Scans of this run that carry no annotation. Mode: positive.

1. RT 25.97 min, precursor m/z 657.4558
(657.4558,100)
(655.4560,8)
(283.2640,2)

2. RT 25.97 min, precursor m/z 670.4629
(670.4633,100)
(309.2795,3)
(310.2828,1)

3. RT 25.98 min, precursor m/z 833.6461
(833.6486,100)
(801.5350,1)
(802.0339,1)

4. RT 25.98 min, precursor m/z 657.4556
(657.4553,100)
(655.4578,6)
(309.2786,1)

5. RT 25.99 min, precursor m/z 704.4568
(670.4628,100)
(670.9645,79)
(671.4666,30)
(671.9680,10)
(702.4699,8)
(672.4694,3)

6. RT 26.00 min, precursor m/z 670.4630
(670.4635,100)
(309.2794,3)
(310.2829,1)

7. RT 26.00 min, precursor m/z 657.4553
(657.4554,100)
(655.4582,6)
(309.2803,2)
(283.2640,2)

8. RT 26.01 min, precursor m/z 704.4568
(670.4632,100)
(670.9649,92)
(671.4662,36)
(671.9673,11)
(702.4709,9)
(420.2157,3)
(672.4678,2)

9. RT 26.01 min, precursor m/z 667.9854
(309.2793,100)
(310.2838,23)
(81.0705,5)
(265.2544,5)
(69.0704,4)
(83.0848,4)

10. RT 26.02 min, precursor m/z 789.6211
(789.6226,100)
(670.4623,15)
(670.9658,13)
(671.4672,4)

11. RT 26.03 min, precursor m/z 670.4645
(670.4642,100)
(309.2798,4)
(310.2827,1)

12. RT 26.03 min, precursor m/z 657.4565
(657.4559,100)
(655.4576,3)
(283.2639,2)
(309.2797,1)

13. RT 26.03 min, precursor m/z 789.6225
(789.6223,100)
(670.4645,5)
(670.9663,4)
(671.4694,1)

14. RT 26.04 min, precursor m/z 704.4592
(670.4633,100)
(670.9648,84)
(671.4666,36)
(702.4721,12)
(671.9686,11)
(420.2164,4)

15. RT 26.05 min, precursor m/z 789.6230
(789.6224,100)
(670.4639,3)
(670.9658,2)
(671.4662,1)

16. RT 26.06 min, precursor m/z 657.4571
(657.4559,100)
(655.4592,2)
(309.2801,1)
(283.2642,1)

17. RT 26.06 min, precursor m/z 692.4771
(692.4771,100)
(657.9581,8)
(657.4560,8)
(658.4603,4)
(309.2798,3)
(658.9605,2)
(310.2825,1)

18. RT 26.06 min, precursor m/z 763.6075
(763.6071,100)
(693.4818,2)
(692.9801,2)
(703.5980,2)

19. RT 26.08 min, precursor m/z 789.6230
(789.6227,100)
(670.9664,1)

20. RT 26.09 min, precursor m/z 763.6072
(763.6061,100)
(692.9765,3)
(693.4781,2)
(693.9802,2)
(703.6003,2)

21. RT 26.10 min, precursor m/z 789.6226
(789.6232,100)

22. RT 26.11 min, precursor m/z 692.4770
(692.4767,100)
(309.2797,4)
(310.2838,1)
(657.4557,1)
(657.9585,1)

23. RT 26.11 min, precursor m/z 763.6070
(763.6076,100)
(692.9772,4)
(693.4824,3)
(693.9844,2)

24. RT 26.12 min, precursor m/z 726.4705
(692.4769,100)
(692.9792,76)
(693.4802,35)
(693.9822,10)
(694.4843,2)
(670.9647,2)

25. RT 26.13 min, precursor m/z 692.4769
(692.4766,100)
(309.2798,4)
(310.2833,2)

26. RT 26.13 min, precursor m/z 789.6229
(789.6218,100)

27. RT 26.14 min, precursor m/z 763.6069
(763.6064,100)
(692.9786,9)
(693.4802,5)
(693.9821,4)

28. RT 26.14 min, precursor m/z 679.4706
(679.4686,100)
(677.4705,6)
(309.2791,2)
(283.2632,2)

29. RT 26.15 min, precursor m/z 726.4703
(692.4764,100)
(692.9780,77)
(693.4799,34)
(693.9815,11)
(694.4810,2)

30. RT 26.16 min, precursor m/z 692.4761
(692.4775,100)
(309.2800,5)
(310.2838,1)

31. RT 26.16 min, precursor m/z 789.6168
(789.6224,100)

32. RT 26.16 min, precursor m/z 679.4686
(679.4689,100)
(677.4730,3)
(309.2791,2)
(283.2632,2)

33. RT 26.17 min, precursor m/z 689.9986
(309.2796,100)
(310.2832,23)
(265.2547,5)
(69.0704,4)
(95.0862,4)
(83.0857,4)
(81.0696,3)
(271.1516,3)
(689.9965,3)
(79.0541,3)
(109.1007,2)

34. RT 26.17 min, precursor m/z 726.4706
(692.4766,100)
(692.9780,81)
(693.4801,36)
(693.9812,11)
(694.4821,3)

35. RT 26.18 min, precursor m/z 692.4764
(692.4768,100)
(309.2798,5)
(310.2835,1)

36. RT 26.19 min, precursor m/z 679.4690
(679.4683,100)
(677.4742,2)
(283.2646,2)
(309.2795,2)

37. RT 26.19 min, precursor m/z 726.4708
(692.4762,100)
(692.9780,86)
(693.4800,35)
(693.9808,15)
(694.4835,4)

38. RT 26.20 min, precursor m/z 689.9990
(309.2795,100)
(310.2833,21)
(689.9973,4)
(95.0864,4)
(687.4550,4)
(311.2864,3)
(67.0541,3)
(83.0857,3)
(121.1018,3)

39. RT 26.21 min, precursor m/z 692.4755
(692.4767,100)
(309.2794,5)
(310.2831,1)

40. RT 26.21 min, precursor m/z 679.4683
(679.4698,100)
(283.2645,2)
(309.2801,1)
(677.4698,1)
(70.0654,1)

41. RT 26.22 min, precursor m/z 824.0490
(824.0506,100)
(692.4750,5)

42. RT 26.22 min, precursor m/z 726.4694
(692.4781,100)
(692.9799,72)
(693.4810,32)
(693.9836,11)
(694.4818,3)

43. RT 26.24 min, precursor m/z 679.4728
(679.4695,100)
(309.2799,1)
(283.2640,1)
(677.4764,1)

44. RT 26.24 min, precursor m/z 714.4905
(714.4904,100)
(679.4706,10)
(679.9703,7)
(309.2787,4)
(680.4724,3)
(265.9629,2)
(680.9734,2)

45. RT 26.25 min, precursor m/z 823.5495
(823.5483,100)
(309.2790,3)

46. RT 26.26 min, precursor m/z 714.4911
(714.4910,100)
(679.4702,5)
(309.2799,4)
(679.9702,4)
(680.4723,2)
(265.9648,1)
(310.2831,1)

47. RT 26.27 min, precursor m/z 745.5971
(745.5962,100)
(714.4887,13)
(714.9921,7)
(692.4788,3)
(715.4952,3)
(679.4694,3)
(692.9807,2)
(679.9714,2)
(676.4574,2)
(693.4794,1)

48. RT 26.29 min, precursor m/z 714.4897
(714.4904,100)
(309.2797,5)
(310.2837,1)
(679.9689,1)
(679.4724,1)

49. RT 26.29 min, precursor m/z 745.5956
(745.5957,100)
(714.4897,11)
(714.9921,8)
(715.4932,3)
(676.4578,1)
(692.4750,1)

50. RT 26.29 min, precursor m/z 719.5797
(719.5803,100)

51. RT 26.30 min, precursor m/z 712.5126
(309.2795,100)
(310.2826,23)
(679.9681,7)
(83.0855,5)
(679.4653,5)
(265.9637,4)

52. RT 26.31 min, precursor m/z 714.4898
(714.4904,100)
(309.2796,6)
(310.2829,1)

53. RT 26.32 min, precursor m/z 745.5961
(745.5959,100)
(714.4902,11)
(714.9918,7)
(715.4909,2)
(676.4568,1)

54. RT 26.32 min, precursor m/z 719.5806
(719.5800,100)
(716.9968,6)
(70.0651,2)
(309.2794,2)
(115.0865,2)

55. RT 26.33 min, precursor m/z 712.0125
(309.2800,100)
(310.2833,20)
(69.0700,5)
(712.0121,4)
(265.9625,4)
(265.2522,3)
(83.0861,3)

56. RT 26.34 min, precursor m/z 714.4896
(714.4896,100)
(309.2797,5)
(310.2834,1)

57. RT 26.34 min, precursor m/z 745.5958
(745.5959,100)
(714.4901,12)
(714.9910,8)
(715.4924,2)
(676.4546,1)

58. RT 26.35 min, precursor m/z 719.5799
(719.5803,100)
(716.9954,5)
(309.2808,2)
(70.0649,2)

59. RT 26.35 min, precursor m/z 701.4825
(701.4813,100)
(309.2780,2)
(420.2154,2)
(226.9522,2)
(283.2643,2)
(699.4815,1)

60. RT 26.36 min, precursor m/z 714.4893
(714.4897,100)
(309.2796,6)
(310.2830,2)

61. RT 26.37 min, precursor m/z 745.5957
(745.5958,100)
(714.4900,12)
(714.9911,8)
(715.4924,2)
(715.9926,1)

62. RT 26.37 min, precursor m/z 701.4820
(701.4818,100)
(309.2798,3)
(283.2643,2)
(420.2168,2)

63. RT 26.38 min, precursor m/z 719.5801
(719.5801,100)
(716.9977,4)
(309.2795,3)
(70.0649,2)
(717.4979,2)

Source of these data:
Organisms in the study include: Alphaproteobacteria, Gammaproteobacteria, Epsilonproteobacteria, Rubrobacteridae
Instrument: maXis
Preparation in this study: Cultures (100 mL, mostly ASW/HD 1:10) grown 3-5 days; biomass extracted with acetone, reconstituted in acetonitrile; UPLC C18 column, positive ESI, Bruker maXis HD QToF, data-dependent MS/MS.
Extract: acetone extract of biomass
Material: bacterial cells
Method: C18 reversed phase, positive ESI, maXis QToF
Study: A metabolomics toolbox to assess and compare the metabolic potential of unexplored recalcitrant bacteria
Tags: recalcitrant bacteria, marine bacteria, soil bacteria, novel bacteria species
Accession: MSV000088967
